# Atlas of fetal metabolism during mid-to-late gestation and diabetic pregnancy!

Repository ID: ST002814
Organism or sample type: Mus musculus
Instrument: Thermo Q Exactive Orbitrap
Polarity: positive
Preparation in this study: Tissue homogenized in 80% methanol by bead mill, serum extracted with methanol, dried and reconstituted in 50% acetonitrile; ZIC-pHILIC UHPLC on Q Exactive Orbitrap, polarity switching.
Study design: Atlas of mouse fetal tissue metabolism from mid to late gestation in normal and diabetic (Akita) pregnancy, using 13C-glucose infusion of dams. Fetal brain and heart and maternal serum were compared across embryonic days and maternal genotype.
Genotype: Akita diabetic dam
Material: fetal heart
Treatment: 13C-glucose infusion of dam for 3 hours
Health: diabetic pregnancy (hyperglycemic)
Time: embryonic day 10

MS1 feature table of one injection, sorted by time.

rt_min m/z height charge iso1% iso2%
10.45 99.0560 7.4e3 - - -
10.45 218.1392 7.4e3 - - -
10.45 142.1231 6.8e3 - - -
10.45 202.1079 6.6e3 - - -
10.45 172.1700 6.3e3 - - -
10.45 154.0867 6.2e3 - - -
10.45 306.0761 6.1e3 - - -
10.45 159.1245 4.9e3 - - -
10.50 733.1095 8.7e4 1 26 -
10.50 263.0879 7.0e4 - - -
10.50 168.9901 3.0e4 - - -
10.50 212.1165 2.2e4 - - -
10.50 190.9723 1.5e4 - - -
10.50 556.1392 1.5e4 - - -
10.50 172.0002 9.7e3 - - -
10.50 128.1075 7.7e3 - - -
10.50 188.0924 6.7e3 - - -
10.50 151.0871 5.9e3 - - -
10.50 286.2020 5.7e3 - - -
10.50 173.0814 5.7e3 - - -
10.56 711.1281 2.0e5 1 28 16
10.56 248.0770 6.4e4 - - -
10.56 831.0788 2.9e4 - - -
10.56 268.9930 1.8e4 - - -
10.56 222.0975 1.0e4 - - -
10.56 184.0357 1.0e4 - - -
10.56 285.0701 6.9e3 - - -
10.56 252.1089 6.0e3 - - -
10.56 214.1807 5.5e3 - - -
10.56 187.1083 5.4e3 - - -
10.61 249.0723 3.0e4 - - -
10.61 333.9695 9.1e3 - - -
10.61 338.9245 8.7e3 - - -
10.61 120.9572 8.3e3 - - -
10.61 256.9284 7.8e3 - - -
10.61 256.8805 7.0e3 - - -
10.61 433.8879 6.5e3 - - -
10.61 217.9889 6.5e3 - - -
10.61 239.9707 5.6e3 - - -
10.61 240.1714 5.5e3 - - -
10.61 164.0923 4.9e3 - - -
10.61 159.1497 4.6e3 - - -
10.67 137.9836 1.6e5 - - -
10.67 252.9776 1.4e5 - - -
10.67 248.0223 9.7e4 - - -
10.67 133.0282 8.8e4 - - -
10.67 176.9620 8.7e4 - - -
10.67 257.9330 8.5e4 - - -
10.67 262.8885 6.2e4 - - -
10.67 193.9887 4.2e4 - - -
10.67 212.1751 4.1e4 - - -
10.67 260.0019 3.8e4 - - -
10.67 158.9130 3.4e4 - - -
10.67 240.9065 3.3e4 - - -
10.67 183.9657 3.2e4 - - -
10.67 235.9511 2.7e4 - - -
10.67 212.0757 2.3e4 - - -
10.67 372.9270 2.1e4 - - -
10.67 278.8624 2.0e4 - - -
10.67 153.9575 2.0e4 - - -
10.67 367.9718 2.0e4 - - -
10.67 292.9427 1.9e4 - - -
10.67 212.1123 1.8e4 - - -
10.67 276.9651 1.7e4 - - -
10.67 374.9421 1.7e4 - - -
10.67 290.0732 1.6e4 - - -
10.67 448.9094 1.5e4 - - -
10.67 273.9070 1.4e4 - - -
10.67 453.8644 1.3e4 - - -
10.67 254.9396 1.2e4 - - -
10.67 396.9149 1.2e4 - - -
10.67 179.0103 1.1e4 - - -
10.67 244.1183 1.1e4 - - -
10.67 227.0306 1.0e4 - - -
10.67 390.9196 1.0e4 - - -
10.67 226.0464 9.7e3 - - -
10.67 202.9583 9.6e3 - - -
10.67 431.8925 9.3e3 - - -
10.67 144.9348 8.6e3 - - -
10.67 322.9471 8.4e3 - - -
10.67 236.9857 8.4e3 - - -
10.67 317.9917 8.2e3 - - -
10.67 278.9104 8.1e3 - - -
10.67 250.0388 8.1e3 - - -
10.67 259.9288 7.9e3 - - -
10.67 395.8747 7.3e3 - - -
10.67 297.8979 7.0e3 - - -
10.67 382.8373 6.9e3 - - -
10.67 397.1033 6.7e3 - - -
10.67 120.9667 6.6e3 - - -
10.67 217.1802 6.0e3 - - -
10.67 370.0011 5.2e3 - - -
10.67 166.0150 5.1e3 - - -
10.72 142.9390 1.8e5 - - -
10.72 212.0131 7.5e4 - - -
10.72 185.1291 6.8e4 2 23 -
10.72 198.9440 5.8e4 - - -
10.72 244.0242 4.7e4 1 15 17
10.72 192.0508 3.3e4 - - -
10.72 202.9978 2.6e4 - - -
10.72 218.9754 2.2e4 - - -
10.72 379.8972 1.2e4 - - -
10.72 221.0085 1.2e4 - - -
10.72 234.0616 8.8e3 - - -
10.72 157.1704 8.3e3 - - -
10.72 438.8429 6.4e3 - - -
10.72 473.9765 5.9e3 - - -
10.78 224.9795 3.2e4 - - -
10.78 502.0033 3.2e4 1 19 -
10.78 210.0617 2.1e4 - - -
10.78 300.9747 2.0e4 - - -
10.78 354.0267 2.0e4 - - -
10.78 318.8931 1.7e4 - - -
10.78 240.9157 1.5e4 - - -
10.78 316.9523 1.5e4 - - -
10.78 220.0823 1.4e4 - - -
10.78 223.9455 1.4e4 - - -
10.78 240.9574 1.2e4 - - -
10.78 506.9604 1.0e4 - - -
10.78 310.0091 1.0e4 - - -
10.78 297.9074 8.2e3 - - -
10.78 180.8951 8.1e3 - - -
10.78 257.1692 7.5e3 - - -
10.78 281.9300 6.3e3 - - -
10.78 368.0418 5.4e3 - - -
10.78 180.1024 4.9e3 - - -
10.83 179.1290 7.2e4 2 19 -
10.83 164.9210 3.1e4 - - -
10.83 215.0167 3.1e4 - - -
10.83 262.8979 1.6e4 - - -
10.83 264.0720 1.4e4 - - -
10.83 157.0361 1.2e4 - - -
10.83 484.9766 9.1e3 - - -
10.83 547.9729 8.6e3 - - -
10.83 239.9234 8.1e3 - - -
10.83 303.9119 6.5e3 - - -
10.89 175.1446 6.8e3 - - -
10.89 297.0575 6.7e3 - - -
10.89 285.2006 5.5e3 - - -
10.95 606.0859 3.1e4 1 44 -
10.95 174.1606 1.5e4 - - -
10.95 230.1980 1.3e4 - - -
10.95 253.0453 1.1e4 - - -
10.95 213.1211 1.0e4 - - -
10.95 612.1053 8.1e3 - - -
10.95 79.0034 5.6e3 - - -
11.01 133.0807 3.7e4 - - -
11.01 133.1135 3.6e4 - - -
11.01 133.1396 3.3e4 - - -
11.01 133.0924 2.6e4 - - -
11.01 133.0934 2.2e4 - - -
11.01 133.1021 1.6e4 - - -
11.01 133.0867 1.2e4 - - -
11.01 116.0849 9.9e3 - - -
11.01 136.1077 9.8e3 - - -
11.01 133.0895 7.9e3 - - -
11.01 116.1042 7.3e3 - - -
11.01 183.9752 7.0e3 - - -
11.01 296.9622 4.5e3 - - -
11.07 155.0795 1.1e5 1 8 5
11.07 134.0948 3.1e4 - - -
11.07 344.1856 2.9e4 - - -
11.07 177.0615 2.9e4 - - -
11.07 163.1082 2.1e4 - - -
11.07 240.9254 1.7e4 - - -
11.07 262.9075 1.5e4 - - -
11.07 196.0937 1.5e4 - - -
11.07 275.0382 1.4e4 - - -
11.07 70.0661 1.2e4 - - -
11.07 253.0976 1.2e4 - - -
11.07 177.0872 1.1e4 - - -
11.07 243.1584 1.1e4 - - -
11.07 300.8921 1.0e4 - - -
11.07 128.0824 1.0e4 - - -
11.07 399.1455 8.8e3 - - -
11.07 253.0564 8.7e3 - - -
11.07 252.0638 8.1e3 - - -
11.07 275.0257 7.7e3 - - -
11.07 237.1199 7.5e3 - - -
11.07 242.9074 7.3e3 - - -
11.07 303.9218 7.2e3 - - -
11.07 235.0521 6.9e3 - - -
11.12 203.0072 7.0e4 1 12 15
11.12 164.9305 4.6e4 - - -
11.12 212.0615 3.3e4 - - -
11.12 133.1153 2.7e4 - - -
11.12 195.0597 2.0e4 - - -
11.12 133.1183 1.7e4 - - -
11.12 260.0111 1.6e4 - - -
11.12 171.0537 1.1e4 - - -
11.12 244.0338 1.1e4 - - -
11.12 133.0757 1.1e4 - - -
11.12 177.9580 8.2e3 - - -
11.12 217.0541 7.4e3 - - -
11.12 483.9928 7.3e3 - - -
11.12 145.0976 7.3e3 - - -
11.12 322.9660 6.4e3 - - -
11.12 316.9618 5.8e3 - - -
11.12 198.9061 5.7e3 - - -
11.12 100.0251 5.3e3 - - -
11.12 304.9374 5.2e3 - - -
11.19 189.1352 2.8e5 1 7 -
11.19 306.0937 5.0e4 - - -
11.19 220.9257 3.2e4 - - -
11.19 328.0757 1.9e4 - - -
11.19 180.9045 1.0e4 - - -
11.19 280.9846 8.5e3 - - -
11.19 176.9241 5.3e3 - - -
11.19 203.9707 4.4e3 - - -
11.19 351.9379 4.3e3 - - -
11.24 142.9485 1.3e5 - - -
11.24 201.9732 3.0e4 - - -
11.24 158.9225 1.9e4 - - -
11.24 239.9330 1.4e4 - - -
11.24 196.1184 1.3e4 - - -
11.24 354.0365 1.1e4 - - -
11.24 290.0352 7.8e3 - - -
11.24 297.9170 7.6e3 - - -
11.24 186.9124 7.3e3 - - -
11.24 137.9807 5.6e3 - - -
11.24 339.2649 5.3e3 - - -
11.24 226.9370 5.2e3 - - -
11.24 432.8883 4.6e3 - - -
11.30 218.9847 3.9e4 - - -
11.30 144.9279 2.3e4 - - -
11.30 242.9998 2.3e4 - - -
11.30 372.2168 1.4e4 - - -
11.30 274.0575 1.4e4 - - -
11.30 161.0745 1.1e4 - - -
11.30 219.9839 9.6e3 - - -
11.30 281.0878 7.9e3 - - -
11.30 188.1398 7.5e3 - - -
11.30 212.0339 6.7e3 - - -
11.30 428.2762 6.5e3 - - -
11.30 161.1059 5.9e3 - - -
11.30 124.0044 5.4e3 - - -
11.30 106.9722 4.7e3 - - -
11.30 184.9206 4.3e3 - - -
11.30 200.1287 4.3e3 - - -
11.30 323.9027 4.1e3 - - -
11.30 215.0771 4.0e3 - - -
11.36 137.0714 1.4e5 1 6 -
11.36 306.0759 3.6e4 - - -
11.36 217.9508 3.3e4 - - -
11.36 183.1109 3.1e4 - - -
11.36 120.9728 2.7e4 - - -
11.36 223.9550 2.4e4 - - -
11.36 162.9295 2.2e4 - - -
11.36 186.9446 2.0e4 - - -
11.36 424.1027 2.0e4 - - -
11.36 222.9213 1.3e4 - - -
11.36 205.0931 1.1e4 - - -
11.36 328.0579 1.0e4 - - -
11.36 239.9647 7.6e3 - - -
11.36 162.1261 7.2e3 - - -
11.36 205.1189 5.7e3 - - -
11.36 302.9668 5.3e3 - - -
11.36 259.1494 5.3e3 - - -
11.36 118.1210 4.3e3 - - -
11.36 186.1970 4.0e3 - - -
11.42 128.9540 4.1e4 - - -
11.42 466.1134 2.2e4 - - -
11.42 203.9563 1.6e4 - - -
11.42 168.9465 1.3e4 - - -
11.42 469.1235 1.1e4 - - -
11.42 136.9502 7.2e3 - - -
11.42 240.9986 5.3e3 - - -
11.42 166.9754 5.2e3 - - -
11.42 238.8990 5.2e3 - - -
11.42 320.9281 5.1e3 - - -
11.42 346.9824 5.1e3 - - -
11.42 405.2002 5.1e3 - - -
11.42 223.9869 4.8e3 - - -
11.42 178.9035 4.4e3 - - -
11.48 202.9223 1.4e4 - - -
11.48 209.0696 1.1e4 - - -
11.48 313.0008 7.4e3 - - -
11.48 142.0522 6.4e3 - - -
11.48 274.9946 4.8e3 - - -
11.48 228.1460 4.8e3 - - -
11.48 189.0627 4.7e3 - - -
11.53 75.0562 9.1e3 - - -
11.53 123.0077 5.1e3 - - -
11.53 118.0733 4.3e3 - - -
11.53 180.1023 4.1e3 - - -
11.60 195.9748 6.7e3 - - -
11.66 598.0692 1.3e5 1 33 22
11.66 251.1606 4.1e4 1 26 16
11.66 603.0259 3.7e4 1 32 25
11.66 405.0100 3.5e4 - - -
11.66 604.0893 3.1e4 - - -
11.66 601.0789 2.5e4 1 44 -
11.66 255.0981 1.7e4 - - -
11.66 422.0367 1.4e4 - - -
11.66 257.1806 1.4e4 - - -
11.66 625.0082 1.3e4 - - -
11.66 581.0430 9.1e3 - - -
11.66 603.0856 8.6e3 - - -
11.66 609.0463 8.0e3 - - -
11.66 606.0361 7.0e3 - - -
11.66 324.8992 6.0e3 - - -
11.66 75.1007 5.3e3 - - -
11.66 254.1703 4.7e3 - - -
11.71 380.8949 6.7e3 - - -
11.71 273.9605 5.9e3 - - -
11.71 246.9225 5.7e3 - - -
11.71 179.0110 4.3e3 - - -
11.71 342.2024 4.0e3 - - -
11.78 212.0200 1.2e4 - - -
11.78 400.8882 8.7e3 - - -
11.78 375.9392 7.2e3 - - -
11.78 295.9734 6.0e3 - - -
11.78 167.0477 5.3e3 - - -
11.78 225.0209 4.5e3 - - -
11.78 240.0485 4.2e3 - - -
11.83 322.9106 1.0e4 - - -
11.83 244.9334 7.8e3 - - -
11.83 523.9992 6.4e3 - - -
11.83 341.9427 5.9e3 - - -
11.89 246.1818 1.8e5 1 12 -
11.95 325.1611 9.1e4 1 11 -
11.95 139.1234 1.9e4 - - -
11.95 487.2142 1.3e4 - - -
11.95 204.1349 1.3e4 - - -
11.95 150.0271 6.9e3 - - -
11.95 342.1706 6.8e3 - - -
12.01 147.1324 1.8e5 1 8 -
12.01 147.0921 9.7e4 1 16 -
12.01 147.0895 6.9e4 - - -
12.01 147.0638 5.6e4 - - -
12.01 320.2187 5.4e4 1 30 16
12.01 147.1252 4.7e4 - - -
12.01 147.1031 4.6e4 - - -
12.01 267.0595 3.4e4 - - -
12.01 289.0540 3.4e4 - - -
12.01 266.0793 3.3e4 - - -
12.01 212.0590 3.2e4 - - -
12.01 231.0698 2.9e4 - - -
12.01 212.0528 2.2e4 - - -
12.01 347.1428 2.0e4 - - -
12.01 363.0473 1.9e4 - - -
12.01 326.2387 1.9e4 - - -
12.01 324.0637 1.8e4 - - -
12.01 289.0417 1.8e4 - - -
12.01 469.0172 1.6e4 - - -
12.01 435.1472 1.4e4 - - -
12.01 244.0973 1.3e4 - - -
12.01 250.1020 1.1e4 - - -
12.01 380.1711 1.0e4 - - -
12.01 152.1285 8.8e3 - - -
12.01 323.2286 7.6e3 - - -
12.01 220.1827 7.3e3 - - -
12.01 354.2855 6.2e3 - - -
12.01 116.0025 6.1e3 - - -
12.01 171.1734 5.1e3 - - -
12.07 191.0772 2.4e5 1 8 -
12.07 191.1031 1.3e5 1 7 -
12.07 315.1883 1.1e5 1 22 14
12.07 315.2008 1.1e5 1 12 -
12.07 251.1357 9.6e4 1 12 13
12.07 84.0817 8.0e4 - - -
12.07 210.1093 7.5e4 - - -
12.07 185.0692 6.8e4 - - -
12.07 212.1299 6.8e4 - - -
12.07 267.1134 6.6e4 1 16 -
12.07 212.0156 6.3e4 - - -
12.07 337.1827 5.9e4 - - -
12.07 129.1027 5.2e4 - - -
12.07 331.1657 5.1e4 - - -
12.07 337.1704 4.9e4 - - -
12.07 173.1098 4.8e4 - - -
12.07 267.0720 4.0e4 - - -
12.07 174.1243 4.0e4 - - -
12.07 413.1655 3.4e4 - - -
12.07 353.1478 2.4e4 - - -
12.07 461.2942 2.3e4 - - -
12.07 249.0678 2.3e4 - - -
12.07 225.0529 2.1e4 - - -
12.07 477.2718 1.9e4 - - -
12.07 447.0347 1.9e4 - - -
12.07 317.2189 1.8e4 - - -
12.07 483.2762 1.7e4 - - -
12.07 228.1193 1.6e4 - - -
12.07 285.0698 1.6e4 - - -
12.07 195.0920 1.3e4 - - -
12.07 435.1602 1.2e4 - - -
12.07 112.0763 1.1e4 - - -
12.07 345.0496 1.1e4 - - -
12.07 258.1571 1.1e4 - - -
12.07 311.0360 1.1e4 - - -
12.07 429.1429 1.0e4 - - -
12.07 555.1368 9.9e3 - - -
12.07 332.1860 9.6e3 - - -
12.07 229.0746 8.4e3 - - -
12.07 283.0370 8.2e3 - - -
12.07 291.0794 8.1e3 - - -
12.07 157.1228 8.0e3 - - -
12.07 385.0298 7.3e3 - - -
12.07 215.1032 6.9e3 - - -
12.07 136.0761 6.4e3 - - -
